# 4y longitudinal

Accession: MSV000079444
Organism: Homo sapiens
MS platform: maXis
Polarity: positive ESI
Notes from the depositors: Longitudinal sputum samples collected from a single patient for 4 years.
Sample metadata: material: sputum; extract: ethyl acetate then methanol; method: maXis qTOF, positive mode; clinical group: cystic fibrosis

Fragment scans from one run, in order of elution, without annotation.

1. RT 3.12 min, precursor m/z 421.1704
TALL:
221.1306 / 299.1338 / 372.1384 / 421.1698
MEDIUM:
120.0819 / 122.0749 / 126.0551 / 136.0780 / 177.1043 / 199.1834 / 202.0863 / 227.1765 / 278.1583 / 290.1375 / 305.1165 / 307.6774 / 308.1831 / 314.1173 / 331.2366 / 354.6505 / 355.1471 / 363.6567 / 364.1560 / 397.1441 / 406.1663 / 412.1657 / 412.6608 / 413.1622
SHORT:
129.1011 / 147.1165 / 217.0823 / 291.1157 / 300.1389 / 313.1233 / 332.2368 / 391.1675

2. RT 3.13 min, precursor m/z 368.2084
TALL:
120.0805 / 129.1018 / 159.0939 / 173.1304 / 217.1203
MEDIUM:
102.0558 / 107.0490 / 108.0534 / 130.0670 / 132.0784 / 132.1024 / 136.0743 / 141.0996 / 144.0812 / 147.1109 / 160.0987 / 166.0876 / 170.0607 / 185.1273 / 185.1544 / 186.1326 / 201.0879 / 201.1193 / 219.1156 / 229.1560 / 240.1377 / 251.1536 / 263.1104 / 266.8776 / 272.1378 / 298.1585 / 315.1802 / 335.1635 / 346.2151 / 351.1376 / 358.1769

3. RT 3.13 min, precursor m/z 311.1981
TALL:
110.0738 / 120.0834 / 129.1018 / 136.0766 / 211.1194 / 260.1985
MEDIUM:
107.0510 / 130.1057 / 150.1072 / 155.0533 / 157.1373 / 159.0899 / 183.1167 / 185.0650 / 186.0817 / 197.1313 / 201.1351 / 215.1390 / 216.1063 / 223.1345 / 226.1249 / 229.1138 / 235.1212 / 244.1685 / 246.0880 / 256.1849 / 257.9349 / 260.9289 / 266.1223 / 275.1262 / 279.1060 / 279.1326 / 279.1658 / 292.9147 / 306.1578 / 306.9836

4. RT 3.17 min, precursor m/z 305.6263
TALL:
120.0805 / 129.1019 / 213.1089 / 241.1010 / 250.1043 / 253.1002 / 262.1150 / 267.0809 / 281.0890 / 285.1174 / 288.1216 / 289.1111 / 299.0900 / 303.1206
MEDIUM:
100.0218 / 128.0594 / 145.0434 / 146.0289 / 157.1103 / 168.0966 / 172.0842 / 199.0659 / 208.0688 / 214.0972 / 227.0729 / 241.0536 / 245.0805 / 248.9309 / 256.0107 / 260.1386 / 261.1069 / 268.1109 / 287.0618 / 292.1097 / 297.1158 / 301.0349

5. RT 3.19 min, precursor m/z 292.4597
TALL:
120.0807
MEDIUM:
102.0407 / 112.0577 / 113.0725 / 129.0984 / 130.0663 / 140.1115 / 147.1148 / 153.0013 / 157.1369 / 183.0697 / 192.0444 / 215.1512 / 216.0911 / 218.1062 / 221.0198 / 225.8899 / 234.0626 / 236.0786 / 239.0877 / 239.7325 / 241.0884 / 248.1034 / 252.0335 / 255.0726 / 262.1108 / 266.0837 / 270.1552 / 271.1046 / 280.0610 / 282.0549 / 282.0797 / 287.1630

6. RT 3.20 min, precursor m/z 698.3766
TALL:
155.0829 / 351.2017 / 698.3767
MEDIUM:
127.0878 / 129.1034 / 171.0745 / 187.1098 / 215.1409 / 227.1079 / 229.1555 / 252.1353 / 323.2105 / 324.2126 / 342.1295 / 352.2042 / 384.2275 / 438.2383 / 439.2436 / 539.2911 / 544.3115 / 545.3003 / 549.2652 / 552.2573 / 567.2795 / 641.3483 / 695.4648 / 696.3793
SHORT:
120.0777 / 182.0788 / 271.1112 / 294.1900 / 353.1813 / 373.1808 / 434.1803 / 479.7168 / 642.3516

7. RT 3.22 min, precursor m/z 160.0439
TALL:
97.9905 / 135.9774
MEDIUM:
100.0222 / 101.9482 / 110.9754 / 114.0341 / 128.0527 / 144.9800 / 156.9574
SHORT:
134.9420

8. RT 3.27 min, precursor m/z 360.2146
TALL:
120.0813 / 201.1225
MEDIUM:
110.0707 / 114.0915 / 115.0522 / 121.0874 / 129.1034 / 132.0791 / 132.1031 / 139.0205 / 141.1033 / 143.1187 / 144.1194 / 156.1028 / 183.1171 / 185.1042 / 194.1018 / 195.0672 / 198.1138 / 212.9146 / 215.1407 / 215.2032 / 217.0810 / 227.0849 / 245.9725 / 247.1256 / 247.7924 / 256.0812 / 257.1109 / 262.1552 / 269.9295 / 287.1169 / 290.0809 / 290.9018 / 298.8714 / 320.9096

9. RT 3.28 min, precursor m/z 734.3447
TALL:
734.3461
MEDIUM:
129.0998 / 229.1598 / 274.0915 / 424.7091 / 732.3701
SHORT:
187.1081 / 246.1192 / 316.1380 / 341.1885 / 424.2081 / 427.1468 / 457.2157 / 480.2575 / 488.7427 / 490.2222 / 495.1432 / 498.3325 / 499.2259 / 506.1840 / 506.3347 / 527.2220 / 527.6973 / 534.2828 / 535.2263 / 540.2336 / 562.7975 / 566.7753 / 567.9272 / 574.3099 / 604.8286 / 605.1517 / 610.7050 / 642.4222 / 658.1343 / 702.3268

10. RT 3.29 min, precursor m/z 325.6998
TALL:
136.0760
MEDIUM:
119.0504 / 120.0819 / 123.0429 / 129.1057 / 141.1042 / 165.0553 / 182.0834 / 299.2059
SHORT:
155.1202 / 161.0428 / 166.0592 / 168.1174 / 177.1060 / 185.9026 / 193.1018 / 198.1702 / 199.1866 / 209.1258 / 213.0875 / 227.8907 / 234.1022 / 244.9092 / 245.0681 / 246.1192 / 248.1152 / 252.9316 / 253.1123 / 254.1136 / 257.1084 / 280.9426 / 281.1956 / 283.1269 / 298.1493 / 300.1113 / 319.1458

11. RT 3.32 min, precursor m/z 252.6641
TALL:
120.0813 / 129.1022 / 196.1061
MEDIUM:
130.0694 / 134.9447 / 136.0099 / 136.9842 / 142.0522 / 155.9268 / 156.0337 / 164.9148 / 169.0527 / 169.0915 / 171.0745 / 173.0743 / 185.0623 / 186.0627 / 187.0740 / 190.9235 / 193.9078 / 195.1514 / 195.9098 / 208.0437 / 212.0616 / 212.9494 / 213.9308 / 221.1086 / 226.0604 / 231.9391 / 232.9670 / 235.0776 / 236.9505 / 240.0592 / 241.0624 / 243.1589 / 251.0865

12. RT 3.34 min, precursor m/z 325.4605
TALL:
120.0816 / 143.1166 / 170.0625 / 223.1532
MEDIUM:
103.0625 / 133.0851 / 141.0719 / 159.0857 / 169.9025 / 177.1060 / 185.0298 / 205.0889 / 214.0923 / 234.1116 / 235.1207 / 236.0887 / 238.0990 / 250.0910 / 251.1559 / 259.0868 / 260.9482 / 262.9323 / 270.1048 / 271.1811 / 281.0778 / 281.1479 / 283.1034 / 283.1369 / 286.0848 / 287.0888 / 290.1729 / 300.0915 / 301.1431 / 306.1334 / 310.0899

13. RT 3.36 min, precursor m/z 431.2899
TALL:
173.1292 / 201.1255
MEDIUM:
102.0527 / 110.0727 / 120.0822 / 129.1051 / 136.0748 / 186.1189 / 187.0930 / 229.1134 / 229.1560 / 231.1667 / 317.1178 / 348.2116
SHORT:
115.0885 / 121.0905 / 141.1026 / 153.0696 / 203.1394 / 235.0929 / 237.1305 / 240.1332 / 244.1415 / 248.1018 / 260.1900 / 271.1046 / 276.0951 / 308.0830 / 314.0431 / 315.1126 / 334.6608 / 337.1193 / 363.1349 / 364.1398 / 365.1849 / 366.8793

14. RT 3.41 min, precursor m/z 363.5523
TALL:
120.0811 / 173.1294
MEDIUM:
116.0728 / 129.1014 / 172.0834 / 177.0995 / 197.1063 / 215.0867 / 215.1386 / 227.1774 / 229.1319 / 235.1254 / 243.1372 / 247.0849 / 252.1535 / 275.1237 / 278.1094 / 280.1776 / 282.1866 / 284.1827 / 286.0957 / 292.1256 / 303.7944 / 306.1178 / 306.7091 / 316.1380 / 321.1336 / 323.8730 / 326.1704 / 327.7214 / 332.1244 / 336.2192 / 338.9135 / 354.1019 / 354.1441

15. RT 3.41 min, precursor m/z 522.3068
TALL:
120.0804 / 150.0584 / 166.0869 / 199.0715 / 199.1801 / 200.1434 / 201.1234 / 223.1130 / 229.1228 / 263.1409 / 451.5000
MEDIUM:
132.1007 / 141.1192 / 169.1381 / 181.0958 / 187.0891 / 200.1850 / 225.1263 / 227.1753 / 228.1411 / 246.0843 / 247.1287 / 279.1722 / 320.6658 / 338.7436 / 347.1021 / 361.6679 / 407.1536 / 417.2223 / 425.1827 / 429.7049 / 440.1725 / 445.6929 / 453.9618 / 507.4907 / 519.7815

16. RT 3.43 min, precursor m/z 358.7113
TALL:
173.1294
MEDIUM:
110.0757 / 112.0888 / 120.0819 / 129.1025 / 130.0944 / 169.1174 / 185.1042 / 195.1133 / 237.1355 / 244.1312 / 254.1641 / 263.1181 / 263.1430 / 306.1381 / 313.2078 / 322.0929 / 329.2292 / 356.9185
SHORT:
102.0614 / 114.0894 / 156.0887 / 159.0939 / 201.1276 / 211.1063 / 235.1243 / 275.1964 / 293.8829 / 300.6839 / 309.7411 / 312.2048 / 313.1395 / 320.1528 / 322.2037 / 347.3654 / 357.1817

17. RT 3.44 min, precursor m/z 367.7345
TALL:
157.1341 / 235.1213 / 306.1559
MEDIUM:
110.0718 / 120.0796 / 209.1062 / 236.1208
SHORT:
129.1020 / 132.1014 / 166.0633 / 168.1199 / 173.1301 / 181.1129 / 185.1335 / 187.1121 / 207.1268 / 210.1059 / 215.1458 / 217.0875 / 230.1543 / 251.9071 / 258.1155 / 272.8836 / 275.1436 / 286.1399 / 292.1591 / 294.1837 / 304.1866 / 307.1622 / 320.1422 / 322.1883 / 326.2016 / 335.2072 / 339.8030 / 350.1792 / 358.6727

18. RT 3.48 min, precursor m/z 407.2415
TALL:
120.0812
MEDIUM:
110.0701 / 112.0851 / 118.0884 / 123.0460 / 128.1087 / 129.1048 / 136.0759 / 155.0830 / 165.0575 / 166.0874 / 179.0870 / 199.0799 / 201.1273 / 209.0900 / 219.0861 / 225.0980 / 227.0999 / 228.1345 / 228.1452 / 242.1916 / 245.2301 / 252.1518 / 254.8660 / 264.0966 / 266.0817 / 279.9245 / 289.1258 / 303.1669 / 306.1334 / 314.1389 / 326.1316 / 329.1461 / 354.1528 / 375.1556 / 401.7302

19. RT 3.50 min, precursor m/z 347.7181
TALL:
110.0743 / 136.0774 / 223.1570
MEDIUM:
95.0537 / 107.0565 / 120.0808 / 121.0856 / 132.1004 / 171.0667 / 173.1308 / 176.1104 / 181.1333 / 201.1255 / 211.1410 / 229.1500 / 231.0961 / 235.1020 / 251.1527 / 252.1566 / 260.9160 / 264.8754 / 268.1808 / 270.9244 / 281.9226 / 289.1469 / 302.8932 / 306.1473 / 307.1406 / 308.1634 / 310.1124 / 315.1183 / 318.6909 / 324.7024 / 328.8970 / 336.1406 / 344.1705

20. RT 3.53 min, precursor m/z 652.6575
TALL:
177.0875 / 215.1425 / 229.1582 / 285.1161 / 300.1803 / 303.1346 / 357.1801 / 452.2572 / 543.7781 / 573.2659 / 585.7124 / 647.3474
MEDIUM:
99.0414 / 195.1124 / 217.0875 / 245.1429 / 245.1884 / 329.1569 / 400.0885 / 429.7462 / 439.7007 / 497.2490 / 499.2303 / 512.2834 / 512.7693 / 520.2762 / 535.2377 / 535.9586 / 542.2542 / 552.2153 / 571.8135 / 583.6431 / 610.5933 / 634.7296 / 636.3682 / 650.3605

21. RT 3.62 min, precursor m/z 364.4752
TALL:
110.0673 / 120.0805 / 121.0852 / 136.0748 / 195.0735 / 201.1294 / 208.0781 / 230.9339 / 242.1069 / 249.1162 / 256.1895 / 271.0686 / 276.7139 / 295.0595 / 295.0827 / 296.8758 / 297.1158 / 298.8198 / 305.8569 / 309.0689 / 333.6713 / 354.2165 / 354.6698 / 361.1132 / 362.2396

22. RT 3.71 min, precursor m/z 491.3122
TALL:
120.0825 / 155.0797 / 203.1404 / 215.1448 / 284.1273
MEDIUM:
102.0565 / 123.0664 / 129.0998 / 132.1016 / 159.0870 / 166.0916 / 173.0934 / 173.1270 / 177.1022 / 185.0985 / 186.0736 / 201.1255 / 229.1571 / 244.0976 / 270.1584 / 280.1410 / 326.2208 / 328.1215 / 337.1558 / 365.2078 / 375.2289 / 376.2542 / 389.1729 / 401.3633 / 419.1596 / 441.1567 / 452.3095 / 456.7477 / 468.2498 / 481.1869 / 486.2576

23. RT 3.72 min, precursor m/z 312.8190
TALL:
174.0943 / 194.0741 / 208.0982 / 224.9188 / 239.1042 / 259.8947 / 269.1261 / 276.9146 / 278.9089 / 289.1238 / 303.1348
MEDIUM:
121.0798 / 129.1020 / 180.0768 / 180.1169 / 184.9822 / 185.1517 / 186.8998 / 215.0777 / 230.7343 / 257.1588 / 264.1212 / 265.1048 / 273.9004 / 276.8894 / 294.9299 / 295.0919 / 311.1472

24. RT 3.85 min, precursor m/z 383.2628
TALL:
304.2130
MEDIUM:
97.0275 / 116.1071 / 120.0792 / 158.1180 / 170.1413 / 178.1298 / 183.1235 / 193.0989 / 200.0837 / 212.1022 / 215.1390 / 223.1077 / 229.1048 / 247.1725 / 250.1602 / 253.1627 / 254.1453 / 269.9229 / 283.9278 / 304.7147 / 305.2130 / 305.7222 / 307.2068 / 312.9507 / 313.1585 / 313.2113 / 314.8901 / 319.8787 / 324.1464 / 330.1336 / 342.0520 / 348.1671 / 366.1592 / 366.8793 / 374.0963

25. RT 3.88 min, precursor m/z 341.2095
TALL:
110.0721 / 159.0906 / 223.1580 / 251.1561
MEDIUM:
120.0821 / 130.0921 / 132.0996 / 138.0765 / 142.0650 / 157.1344 / 158.0814 / 166.0874 / 170.0601 / 171.1864 / 180.9592 / 187.0886 / 198.0815 / 205.0690 / 211.1034 / 212.9262 / 223.9438 / 228.9120 / 243.1092 / 254.1770 / 255.1044 / 260.1836 / 260.9192 / 263.8852 / 266.1726 / 288.0946 / 291.1326 / 297.1330 / 316.9354 / 317.8920 / 326.1519 / 331.2038

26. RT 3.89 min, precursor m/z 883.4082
TALL:
880.4556
MEDIUM:
193.0966 / 204.0841 / 209.1273 / 233.1136 / 243.0844 / 243.1589 / 265.1475 / 271.1800 / 331.1675 / 399.1853 / 430.2496 / 443.6575 / 458.2450 / 459.2222 / 461.6735 / 471.2501 / 480.2182 / 524.2285 / 566.2258 / 569.9542 / 594.2299 / 610.3032 / 618.2990 / 625.8389 / 627.3784 / 675.3183 / 708.4900 / 728.3654 / 730.2788 / 753.8012 / 774.1873 / 775.4947 / 791.8519 / 828.5120 / 881.2960

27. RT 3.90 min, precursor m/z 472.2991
TALL:
132.1043 / 136.0765 / 155.0846 / 225.0990 / 424.7099 / 425.2080
MEDIUM:
120.0850 / 129.1020 / 165.0503 / 171.1143 / 187.1440 / 197.1163 / 197.1415 / 208.0682 / 227.1119 / 234.0169 / 245.1841 / 264.0727 / 292.0706 / 313.1127 / 338.1029 / 341.0772 / 341.2610 / 341.7024 / 351.4277 / 369.1586 / 391.6602 / 394.9499 / 397.8702 / 410.6991 / 411.1630 / 411.8009 / 414.8233 / 419.4163 / 423.2236 / 444.2571

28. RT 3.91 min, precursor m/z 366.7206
TALL:
118.0867
MEDIUM:
120.0795 / 143.1191 / 144.1205 / 167.0776 / 171.1136 / 185.0943 / 231.1699 / 244.1499 / 245.1291 / 248.9466 / 249.0848 / 252.1739 / 256.1226 / 262.1227 / 270.1126 / 273.1607 / 276.1017 / 278.1492 / 278.9265 / 281.1746 / 287.8734 / 294.1286 / 297.9019 / 299.9120 / 314.1560 / 314.8724 / 321.1194 / 322.6504 / 324.1643 / 327.8800 / 332.1572 / 337.2033 / 341.2513 / 355.0860 / 356.6591

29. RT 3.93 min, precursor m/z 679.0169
TALL:
263.1406
MEDIUM:
243.1288 / 264.1418 / 323.1802 / 344.1905 / 502.7628 / 611.2820
SHORT:
115.0885 / 166.0938 / 200.1428 / 203.0703 / 210.0810 / 216.1511 / 228.1357 / 407.6636 / 431.1831 / 435.2201 / 440.6695 / 448.7219 / 449.2283 / 522.8123 / 536.9543 / 541.0758 / 541.8260 / 558.2648 / 559.2197 / 571.6231 / 572.2990 / 585.3091 / 586.6809 / 636.6343 / 638.8759 / 649.5138 / 672.8329 / 676.3979 / 676.7931

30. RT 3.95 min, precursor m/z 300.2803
TALL:
119.0028 / 119.0832 / 166.9452 / 172.9591 / 178.9888 / 184.0430 / 186.0437 / 197.9807 / 200.9134 / 211.9892 / 212.9168 / 215.9835 / 230.0999 / 230.2086 / 230.9339 / 231.9330 / 234.8915 / 234.9187 / 236.9181 / 238.1113 / 243.9416 / 249.0534 / 249.9021 / 252.0556 / 252.9158 / 262.8871 / 268.9527 / 269.9001 / 269.9229 / 271.9343 / 275.1469 / 278.1492 / 284.8742 / 291.1292 / 292.9011 / 298.1734
